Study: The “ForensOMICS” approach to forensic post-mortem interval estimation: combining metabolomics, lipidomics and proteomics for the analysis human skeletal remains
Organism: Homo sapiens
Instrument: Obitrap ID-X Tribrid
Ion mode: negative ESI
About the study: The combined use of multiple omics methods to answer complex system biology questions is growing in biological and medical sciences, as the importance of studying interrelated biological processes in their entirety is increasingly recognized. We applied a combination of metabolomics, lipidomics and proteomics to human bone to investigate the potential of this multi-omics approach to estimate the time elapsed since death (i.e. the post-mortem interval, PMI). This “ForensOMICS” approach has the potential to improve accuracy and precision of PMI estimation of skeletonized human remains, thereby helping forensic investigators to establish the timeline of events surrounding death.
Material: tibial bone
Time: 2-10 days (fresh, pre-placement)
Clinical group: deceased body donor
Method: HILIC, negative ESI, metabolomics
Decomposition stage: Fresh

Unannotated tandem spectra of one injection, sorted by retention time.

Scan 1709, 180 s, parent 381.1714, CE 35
{"Mz": [98.906,99.925,116.928,122.916,136.123,145.043,146.941,176.899,244.886,260.871,263.229,270.095,381.172], "h": [0.12,0.19,0.58,0.12,0.13,0.14,0.14,0.28,0.22,0.18,0.14,0.16,1.00]}

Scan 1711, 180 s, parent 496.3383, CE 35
{"Mz": [89.889,94.001,169.067,182.225,285.790,496.339], "h": [0.27,0.28,0.31,0.36,0.30,1.00]}

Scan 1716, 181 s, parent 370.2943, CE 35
{"Mz": [68.995,72.030,77.880,112.985,244.091], "h": [0.28,0.25,0.23,1.00,0.24]}

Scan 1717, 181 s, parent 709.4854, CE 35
{"Mz": [142.011,147.286,147.294,147.304,147.313,147.323,147.332,173.407,199.531,207.406,249.630,278.711,504.893], "h": [0.13,0.15,0.21,0.25,0.51,0.16,0.19,1.00,0.13,0.14,0.14,0.14,0.13]}

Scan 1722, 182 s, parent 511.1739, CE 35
{"Mz": [102.956,114.141,126.114,144.977,154.165,158.974,160.827,168.928,315.061,333.072,351.920,353.040,372.168,465.168,465.717], "h": [0.35,0.16,0.17,0.17,0.14,0.19,0.20,0.17,0.40,1.00,0.15,0.15,0.14,0.80,0.15]}

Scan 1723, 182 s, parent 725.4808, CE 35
{"Mz": [83.895,122.967,201.230,204.808,293.130,299.836,320.177,590.209], "h": [0.88,0.84,0.82,0.82,0.85,0.89,1.00,0.94]}

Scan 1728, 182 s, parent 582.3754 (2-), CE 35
{"Mz": [113.167,113.632,121.025,144.414,147.290,147.300,147.309,147.319,147.328,147.337,151.363,171.505,173.402,173.411,179.438,184.854,241.052,297.278,314.198,352.528,472.520,473.829,522.354,566.998,582.372,834.286], "h": [0.05,0.06,0.06,0.07,0.10,0.14,0.29,0.18,0.14,0.08,0.08,0.07,0.43,0.18,0.07,0.08,0.08,0.69,0.08,0.09,0.10,0.09,1.00,0.10,0.11,0.10]}

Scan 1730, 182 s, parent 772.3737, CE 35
{"Mz": [91.072,100.933,103.864,115.920,158.974,220.749,303.713,341.106,387.273,462.285,493.756,540.760,594.382,613.442,726.478], "h": [0.14,0.58,0.18,0.37,1.00,0.28,0.31,0.28,0.33,0.59,0.31,0.32,0.69,0.34,0.36]}

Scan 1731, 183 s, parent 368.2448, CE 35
{"Mz": [80.003,95.112,123.102,156.998,157.996,181.024,183.050,199.044,224.076,226.019,254.049,268.066,296.097,324.092], "h": [0.07,0.07,0.09,0.13,0.07,0.08,0.12,0.34,0.73,0.08,0.11,0.20,0.49,1.00]}

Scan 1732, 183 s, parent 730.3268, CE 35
{"Mz": [100.934,115.920,158.975,332.154,369.171,408.101,462.287,552.339,594.384,684.435], "h": [0.63,0.44,0.77,0.22,0.22,0.20,0.61,0.89,0.46,1.00]}

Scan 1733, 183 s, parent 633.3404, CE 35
{"Mz": [78.886,197.132,270.205,383.924,394.059,431.969,503.659], "h": [0.71,0.87,0.84,1.00,0.74,0.78,0.91]}

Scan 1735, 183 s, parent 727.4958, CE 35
{"Mz": [112.986,123.113,145.150,231.008,239.887,244.306,251.925,266.774,281.248,439.934,686.635], "h": [0.94,0.71,0.51,0.62,0.54,0.56,0.63,0.56,1.00,0.60,0.66]}

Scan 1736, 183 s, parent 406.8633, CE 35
{"Mz": [71.014,186.928,205.026,254.915,332.268,390.679], "h": [0.36,0.86,0.35,0.92,1.00,0.33]}

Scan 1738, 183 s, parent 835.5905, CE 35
{"Mz": [99.948,112.094,123.117,125.958,168.853,204.899,246.243,407.246,409.398,463.109,490.737,699.555,775.528,835.588], "h": [0.22,0.21,0.27,0.28,0.34,0.33,0.35,0.42,0.40,0.42,0.37,0.52,1.00,0.51]}

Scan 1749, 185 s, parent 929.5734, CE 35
{"Mz": [101.914,116.001,146.809,157.810,176.841,205.208,221.153,257.153,273.148,279.776,340.844,423.824,591.261,618.547,640.657,653.401,707.413,929.573], "h": [0.14,0.15,0.21,0.22,0.20,0.22,0.27,0.44,0.27,0.27,0.26,0.26,0.33,0.23,0.24,0.39,0.26,1.00]}

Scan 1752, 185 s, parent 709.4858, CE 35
{"Mz": [83.930,104.064,425.368,464.176,645.499], "h": [0.89,0.93,1.00,0.85,0.94]}

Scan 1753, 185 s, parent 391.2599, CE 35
{"Mz": [102.956,118.929,186.928,186.937,213.241,254.854,254.915,322.842], "h": [0.13,0.10,1.00,0.13,0.12,0.14,0.67,0.12]}

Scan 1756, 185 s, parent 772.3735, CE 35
{"Mz": [97.951,100.933,115.920,123.124,135.818,147.953,152.976,158.975,177.175,217.850,298.170,352.992,462.284,508.280,594.383,726.475], "h": [0.10,0.46,0.45,0.15,0.12,0.15,0.15,0.67,0.15,0.17,0.22,0.20,0.30,1.00,0.69,0.32]}

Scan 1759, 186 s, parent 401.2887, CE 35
{"Mz": [68.003,81.891,112.985,346.199], "h": [0.24,0.26,1.00,0.25]}

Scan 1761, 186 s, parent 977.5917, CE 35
{"Mz": [97.991,119.073,121.838,123.150,168.793,168.983,205.228,342.391,361.354,368.915,437.254,479.129,655.419,688.110,770.875,828.436,948.494], "h": [0.13,0.18,0.26,0.20,0.21,0.23,0.25,0.28,0.25,0.28,0.36,0.34,1.00,0.28,0.28,0.30,0.31]}

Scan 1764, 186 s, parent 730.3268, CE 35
{"Mz": [84.919,100.933,115.920,136.937,158.975,288.019,295.229,462.287,498.850,552.339,594.385,684.437], "h": [0.17,0.35,0.33,0.18,0.41,0.17,0.20,0.57,0.19,0.83,0.62,1.00]}

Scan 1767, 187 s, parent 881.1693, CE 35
{"Mz": [109.988,132.999,165.040,172.853,206.043,211.205,216.815,236.940,455.496,636.541,697.757,749.101,814.632,827.742], "h": [0.52,0.62,0.73,0.70,0.72,0.69,0.91,0.80,0.91,0.89,0.89,0.88,0.96,1.00]}

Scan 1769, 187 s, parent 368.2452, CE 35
{"Mz": [68.897,78.987,108.952,121.982,156.998,179.019,181.034,183.049,191.093,199.044,203.921,224.076,226.018,244.204,254.049,268.066,296.097,324.092], "h": [0.09,0.09,0.08,0.11,0.13,0.12,0.12,0.13,0.08,0.35,0.09,0.80,0.16,0.10,0.11,0.31,0.69,1.00]}

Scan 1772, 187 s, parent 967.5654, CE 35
{"Mz": [129.169,133.935,161.800,166.169,223.972,235.179,270.178,655.420], "h": [0.25,0.27,0.33,0.29,0.32,0.40,0.36,1.00]}

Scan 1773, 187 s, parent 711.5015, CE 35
{"Mz": [81.881,82.065,101.881,298.052,352.116,484.856], "h": [0.89,0.93,0.88,0.90,1.00,0.98]}

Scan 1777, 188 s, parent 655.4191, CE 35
{"Mz": [115.920,125.089,158.975,219.992,238.932,245.072,277.180,317.132,332.027,347.177,347.220,347.750,412.192,473.975,655.420], "h": [0.16,0.15,0.22,0.17,0.17,0.14,0.22,0.17,0.14,0.15,0.21,0.15,0.17,0.18,1.00]}

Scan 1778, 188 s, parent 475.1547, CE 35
{"Mz": [76.951,186.928,254.916,318.004,322.902,475.155], "h": [0.20,0.50,0.66,0.23,0.32,1.00]}

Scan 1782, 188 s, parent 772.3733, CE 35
{"Mz": [90.104,100.933,102.025,113.901,115.920,121.859,122.926,136.126,158.974,170.137,183.022,200.002,260.922,330.786,375.240,431.866,462.285,508.279,567.219,572.347,594.380,602.965,605.173,726.477], "h": [0.12,0.69,0.15,0.20,0.31,0.21,0.18,0.20,0.83,0.24,0.22,0.28,0.28,0.24,0.30,0.28,0.75,0.91,0.28,0.32,1.00,0.30,0.32,0.58]}

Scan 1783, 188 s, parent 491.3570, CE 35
{"Mz": [74.933,89.024,96.960,123.100,131.162,194.858,361.986], "h": [0.76,1.00,0.82,0.86,0.83,0.82,0.71]}

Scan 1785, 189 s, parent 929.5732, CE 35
{"Mz": [126.971,203.863,221.153,307.120,406.839,512.818,521.508,644.805,650.892,653.401,729.190,820.220], "h": [0.47,0.66,0.97,0.76,0.75,0.73,0.80,0.75,0.83,1.00,0.75,0.82]}

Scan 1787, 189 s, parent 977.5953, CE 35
{"Mz": [140.045,277.179,287.092,290.258,309.112,655.418,757.385,851.319,874.514,875.719], "h": [0.11,0.16,0.14,0.14,0.18,1.00,0.17,0.17,0.18,0.17]}

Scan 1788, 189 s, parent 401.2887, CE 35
{"Mz": [90.954,112.985,135.053,175.178,180.912,247.953,248.959,264.848,295.805,315.787,321.769,333.763], "h": [0.21,1.00,0.23,0.23,0.28,0.22,0.31,0.26,0.21,0.24,0.22,0.22]}

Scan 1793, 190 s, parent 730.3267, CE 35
{"Mz": [96.947,100.934,158.976,426.497,462.288,552.339,594.384,636.398,684.437], "h": [0.25,0.54,0.46,0.27,0.88,0.67,0.50,0.32,1.00]}

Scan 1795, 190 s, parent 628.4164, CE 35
{"Mz": [96.003,98.896,235.182,238.961,272.041,285.910,480.341,539.493,568.396,587.234], "h": [0.11,0.16,0.12,0.13,0.12,0.13,0.12,0.12,1.00,0.13]}

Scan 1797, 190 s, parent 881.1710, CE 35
{"Mz": [112.111,113.903,118.881,123.151,148.048,220.265,375.369,382.739,431.486,777.317], "h": [0.59,0.61,0.58,0.77,0.78,0.77,0.87,0.92,0.82,1.00]}

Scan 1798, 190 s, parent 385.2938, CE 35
{"Mz": [72.948,80.898,82.992,112.985,162.875,169.144,180.912,180.972,188.923,248.899,248.959,309.101], "h": [0.07,0.08,0.06,1.00,0.07,0.07,0.26,0.09,0.06,0.25,0.11,0.08]}

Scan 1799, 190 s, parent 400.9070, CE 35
{"Mz": [112.985,175.875,221.135,253.159,276.159,280.249,290.778,356.657,358.123], "h": [1.00,0.14,0.14,0.17,0.14,0.17,0.16,0.15,0.14]}

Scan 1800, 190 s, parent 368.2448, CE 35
{"Mz": [91.038,156.998,159.079,183.049,199.045,201.848,224.076,268.065,269.114,296.096,324.092], "h": [0.10,0.12,0.10,0.13,0.24,0.09,0.86,0.21,0.10,0.64,1.00]}

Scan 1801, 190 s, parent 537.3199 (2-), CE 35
{"Mz": [112.985,131.916,137.289,147.291,147.300,147.309,147.319,147.328,164.053,166.015,173.401,173.410,180.972,200.193,204.689,205.378,218.226,229.129,239.483,248.898,248.958,258.514,277.446,301.379,315.507,316.886,329.178,347.743,359.097,362.340,459.325,491.191,491.315,697.703,859.176,866.461], "h": [0.18,0.07,0.07,0.11,0.13,0.31,0.17,0.11,0.08,0.07,0.25,0.31,0.07,0.08,0.07,0.07,0.07,0.08,0.08,0.14,0.13,0.09,0.08,0.08,0.08,0.12,0.09,0.08,0.09,0.08,1.00,0.19,0.17,0.09,0.09,0.09]}

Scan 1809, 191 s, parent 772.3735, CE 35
{"Mz": [100.933,107.875,108.067,115.920,131.073,131.923,151.960,158.974,184.905,194.009,195.078,285.293,343.192,353.720,462.283,520.502,594.381,659.520,691.566,726.080,726.476], "h": [0.75,0.18,0.22,0.68,0.22,0.27,0.26,1.00,0.29,0.29,0.32,0.31,0.30,0.31,0.59,0.34,0.63,0.31,0.41,0.33,0.86]}
